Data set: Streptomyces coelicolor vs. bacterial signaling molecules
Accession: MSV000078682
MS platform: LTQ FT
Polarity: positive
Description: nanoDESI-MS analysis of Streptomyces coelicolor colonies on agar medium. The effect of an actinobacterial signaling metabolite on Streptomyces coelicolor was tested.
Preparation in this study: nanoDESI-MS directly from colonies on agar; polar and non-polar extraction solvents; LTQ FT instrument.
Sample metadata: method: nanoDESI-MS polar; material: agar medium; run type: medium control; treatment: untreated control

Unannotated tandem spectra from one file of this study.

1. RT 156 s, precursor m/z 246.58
83.82	4
85.90	14
115.95	7
117.96	8
128.97	49
129.91	5
132.83	22
146.93	15
147.91	43
148.98	6
156.89	8
175.03	5
181.93	4
186.98	5
200.06	7
201.09	10
211.03	8
217.99	5
219.03	9
228.08	57
229.03	100
230.10	10

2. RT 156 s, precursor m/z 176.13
59.77	43
115.92	35
128.94	6
129.91	25
156.94	100
157.94	77
158.97	7

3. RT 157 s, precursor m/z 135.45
85.87	10
86.92	20
88.80	7
106.83	45
116.82	10
117.87	4
118.88	100

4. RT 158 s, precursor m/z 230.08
69.85	82
85.99	5
114.87	9
115.87	100
158.96	9
180.93	5
183.04	32
183.99	11
210.99	14
211.99	20
213.01	13

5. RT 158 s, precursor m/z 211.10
69.92	9
140.98	4
166.01	53
169.05	8
170.07	4
182.98	85
183.99	100
194.00	20
195.07	5

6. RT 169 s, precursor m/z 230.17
69.85	92
70.86	5
85.85	6
113.81	6
114.90	9
115.88	100
116.92	7
132.89	4
158.90	13
181.01	8
182.98	34
183.95	17
210.97	21
212.01	29
213.02	16

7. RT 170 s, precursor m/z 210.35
69.81	8
83.78	8
95.82	6
109.97	5
122.03	4
124.96	14
125.87	5
135.95	14
137.87	4
152.88	7
163.05	5
163.98	22
165.06	8
165.94	35
166.93	7
168.93	7
180.99	100
181.96	14
183.02	22
191.02	11
192.01	79
192.96	15
194.10	6

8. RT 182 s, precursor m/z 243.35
128.98	10
129.92	6
146.93	84
196.04	6
197.03	5
224.04	11
225.06	86
226.02	36
227.01	100

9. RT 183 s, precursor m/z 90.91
61.23	48
61.74	100
71.86	17

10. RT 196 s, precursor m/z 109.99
65.82	58
66.87	5
80.92	12
81.93	100
99.88	10

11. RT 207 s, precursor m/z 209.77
69.78	6
83.82	21
95.95	5
111.95	4
124.88	44
126.07	5
135.95	10
152.89	18
162.99	5
163.92	17
165.02	5
166.00	22
166.91	8
180.96	100
181.97	17
191.03	9
191.97	57
192.98	8

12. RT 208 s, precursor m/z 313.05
183.07	11
194.97	11
197.03	38
212.98	14
214.16	9
215.02	14
222.16	7
223.13	9
236.96	12
238.15	8
241.13	10
243.21	14
250.12	8
252.04	8
252.90	8
266.00	20
267.04	13
268.00	40
271.13	8
277.06	9
282.20	8
283.06	9
284.15	9
285.11	16
294.07	100
295.09	81
296.20	23
303.81	7

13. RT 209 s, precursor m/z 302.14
115.87	5
144.01	4
170.92	6
181.96	9
184.92	4
186.00	11
188.13	6
196.94	7
203.02	6
203.99	17
204.98	24
211.89	4
212.94	8
227.04	5
244.94	22
246.03	6
255.12	6
256.11	17
257.08	5
266.01	11
273.07	9
283.11	68
284.06	100
285.06	22
292.99	5

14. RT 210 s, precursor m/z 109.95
65.90	50
66.78	28
79.91	10
81.14	4
81.76	100
99.95	23

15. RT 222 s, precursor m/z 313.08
115.98	9
120.03	5
131.91	37
132.88	5
141.85	8
156.07	7
182.97	7
195.00	11
197.01	100
198.00	8
213.08	7
215.01	8
222.97	10
237.15	6
252.03	5
253.10	6
266.15	8
267.03	9
268.04	23
269.10	11
271.20	5
283.07	5
285.02	6
294.10	95
295.06	59
296.12	26
302.92	5
303.88	10

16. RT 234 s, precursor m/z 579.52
257.04	11
350.14	9
370.15	7
431.11	8
441.19	9
448.23	7
449.15	13
450.21	15
451.32	12
459.20	8
462.34	8
463.22	29
464.26	12
465.24	13
466.29	9
479.24	9
520.22	9
534.20	20
535.29	27
536.30	7
542.18	7
543.19	10
560.24	80
561.21	100
562.24	43
563.35	12
569.32	11
570.09	19

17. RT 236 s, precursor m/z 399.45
195.13	9
215.13	9
219.04	14
229.08	70
251.02	13
252.10	11
267.04	24
268.02	17
269.11	10
271.08	12
279.10	8
283.01	22
284.03	28
285.03	14
286.09	25
300.09	10
301.11	26
303.09	8
309.06	10
339.11	14
354.15	10
355.21	13
380.21	97
381.18	100
382.10	52
383.26	8
389.66	11
390.37	12

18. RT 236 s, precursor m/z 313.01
142.07	8
156.00	8
181.05	6
183.05	9
195.02	10
196.90	36
199.01	7
213.05	13
214.05	7
215.05	14
222.99	8
243.24	6
252.19	6
253.11	7
255.01	6
266.14	15
267.06	19
268.06	27
269.14	15
277.10	7
282.08	8
285.11	6
294.13	100
295.06	65
296.01	27
302.63	6
303.16	6
303.90	10

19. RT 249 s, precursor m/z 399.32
195.11	12
203.03	7
219.02	11
229.08	55
251.11	13
252.17	11
266.99	61
268.11	16
269.06	10
271.14	10
279.06	8
283.11	17
284.04	23
285.10	9
286.02	23
300.15	8
301.13	21
309.07	7
339.06	10
354.10	9
355.10	8
356.12	7
363.17	8
380.18	100
381.14	89
382.13	42
389.42	18
390.17	7

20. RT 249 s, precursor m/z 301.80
129.05	5
131.93	33
132.93	17
154.93	6
157.97	4
165.98	5
182.02	10
186.00	13
188.17	4
197.11	4
202.99	5
203.90	17
205.03	26
211.97	7
228.16	4
238.10	6
244.99	30
255.15	7
256.03	17
257.05	6
258.19	6
265.93	13
273.12	11
283.07	100
284.12	90
285.17	14
292.54	5

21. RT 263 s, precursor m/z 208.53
69.93	9
83.89	34
112.03	4
124.82	64
152.87	26
163.08	5
164.03	7
165.92	10
166.94	9
180.07	6
181.01	100
190.06	6
191.03	10
191.98	19

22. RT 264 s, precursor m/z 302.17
115.93	7
131.89	15
132.96	15
158.12	7
171.04	24
175.03	9
181.99	5
185.07	4
186.18	7
202.94	9
204.01	13
204.93	16
211.99	9
212.80	9
226.06	6
237.11	5
239.98	5
245.01	14
255.04	6
255.99	7
257.01	4
258.06	4
273.08	7
283.10	45
284.06	100
285.04	30
286.12	6

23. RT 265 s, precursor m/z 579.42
256.99	9
301.11	83
327.16	10
350.12	13
433.28	12
448.16	12
449.19	15
450.25	10
451.20	14
459.31	10
462.26	8
463.28	31
464.29	13
465.31	16
466.16	11
481.19	9
518.34	9
534.27	15
535.27	29
542.15	8
543.27	14
549.36	8
560.24	93
561.27	100
562.30	46
563.34	12
569.27	13
569.86	16

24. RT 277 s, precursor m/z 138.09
57.09	13
80.88	100
92.89	4
94.92	23
95.99	13
97.01	13
107.04	5
108.94	39
109.99	54
110.99	9
118.89	53
119.88	83
120.90	87
121.91	7
125.59	4
129.54	20
132.56	4
137.98	8

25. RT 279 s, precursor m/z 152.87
105.85	26
106.83	4
107.81	7
108.84	7
110.86	5
122.99	4
124.01	7
133.84	98
134.86	100
143.64	4

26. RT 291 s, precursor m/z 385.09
202.98	100
203.96	91
204.95	5
215.15	6
229.17	7
230.05	10
249.02	6
266.93	5
268.00	5
269.12	6
286.11	4
324.19	5
366.14	16
367.14	18
368.24	6
376.22	4

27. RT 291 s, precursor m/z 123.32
69.86	40
79.97	5
80.80	21
81.76	10
93.99	6
94.79	100
99.60	7
101.86	4
104.95	12
105.74	9
113.74	11
114.44	7

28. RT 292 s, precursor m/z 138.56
72.06	7
72.80	6
81.98	6
92.92	8
93.98	12
94.99	41
96.00	15
109.06	14
109.97	58
110.95	24
112.19	6
115.63	9
119.91	43
120.87	100
121.87	7
123.91	14
126.28	15
129.55	44
132.01	5

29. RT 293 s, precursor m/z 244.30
85.92	6
111.85	7
128.89	10
129.91	6
146.92	74
147.95	15
180.99	8
217.07	8
224.98	14
226.05	50
227.02	100
227.99	12

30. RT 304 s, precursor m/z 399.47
195.04	9
203.07	9
219.06	10
229.07	67
251.05	15
252.06	11
267.00	25
268.08	18
269.16	8
271.04	9
283.05	15
284.02	23
285.04	15
286.04	21
301.05	19
309.13	7
339.05	8
354.17	7
355.14	8
356.14	10
362.18	8
363.22	7
380.24	96
381.15	100
382.11	50
383.06	7
389.20	7
390.01	14
